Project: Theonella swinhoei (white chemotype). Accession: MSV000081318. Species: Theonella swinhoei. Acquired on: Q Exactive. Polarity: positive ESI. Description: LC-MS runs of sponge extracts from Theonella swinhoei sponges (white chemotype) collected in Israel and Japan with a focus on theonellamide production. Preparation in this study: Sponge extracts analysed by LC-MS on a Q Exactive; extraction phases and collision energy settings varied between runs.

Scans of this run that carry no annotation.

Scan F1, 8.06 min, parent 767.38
strong (>30%): 733.3496 734.3502 767.3831
medium (5-30%): 279.9932 366.4202 585.9741 735.3535 765.3751
weak (<5%): 166.9918

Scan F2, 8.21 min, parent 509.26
strong (>30%): 184.0731
medium (5-30%): 92.1064 104.1075 308.7625 509.2534
weak (<5%): 234.8159 387.9540 407.2696

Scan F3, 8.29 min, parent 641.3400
strong (>30%): 641.3353
medium (5-30%): 92.0999 136.0751 182.0815 623.3291
weak (<5%): 90.9061 104.0531 143.1174 171.1125 183.1138 193.0968 213.2614 239.1007 372.6827 531.4912 611.6703 624.3354

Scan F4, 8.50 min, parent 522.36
strong (>30%): 184.0732
medium (5-30%): 80.9481 92.1067 104.1073 483.7660
weak (<5%): 74.0929 127.8900 185.0753

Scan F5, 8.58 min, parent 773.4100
strong (>30%): 773.4111
medium (5-30%): 207.0018 286.7209 496.0232

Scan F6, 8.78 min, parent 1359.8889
strong (>30%): 1359.8848
medium (5-30%): 691.4364
weak (<5%): 99.9733 142.8710 155.8348 222.9658 611.8008 1073.7474 1153.8959 1166.7230

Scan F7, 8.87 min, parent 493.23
strong (>30%): 493.2245
medium (5-30%): 80.9485 92.1058 184.0736
weak (<5%): 82.9454 112.0847 136.8434 150.0878

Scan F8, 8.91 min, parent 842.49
strong (>30%): 201.0982 842.4859
medium (5-30%): 175.1197 218.0875 255.0016 265.0391 642.3969
weak (<5%): 123.9584

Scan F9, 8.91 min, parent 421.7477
strong (>30%): 100.1125 201.0978
medium (5-30%): 80.9484 107.9675 175.1190 193.9986
weak (<5%): 104.9842 158.9369

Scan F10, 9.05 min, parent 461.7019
strong (>30%): 100.1125 201.0981
medium (5-30%): 101.1156 175.1189 343.1923 343.6928 357.1899 357.6903
weak (<5%): 70.0658 80.9483 86.0969 92.1059 173.0712 176.1220 202.1011 284.1391 300.1560 306.7128 344.1946 358.1922 406.7426

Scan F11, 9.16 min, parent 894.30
strong (>30%): 209.0959 226.1225
medium (5-30%): 166.0777 181.1020 184.1129 210.0999 227.1279
weak (<5%): 131.0496 163.9845 165.0701 186.0869 194.0737 199.1493 230.2308 692.4625 726.2293 737.7672 795.2592

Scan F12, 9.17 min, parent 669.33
strong (>30%): 93.0704 95.0496 95.0860 97.0652 99.0808 105.0702 107.0858 109.1015 121.1013 123.0805 125.0961 133.1011 135.1167 145.1010 147.1167 149.1322 155.1064 159.1165 161.1323 173.1323 183.1378 191.1429 223.1687 245.1904 263.2003 267.2312 373.2744 669.3306
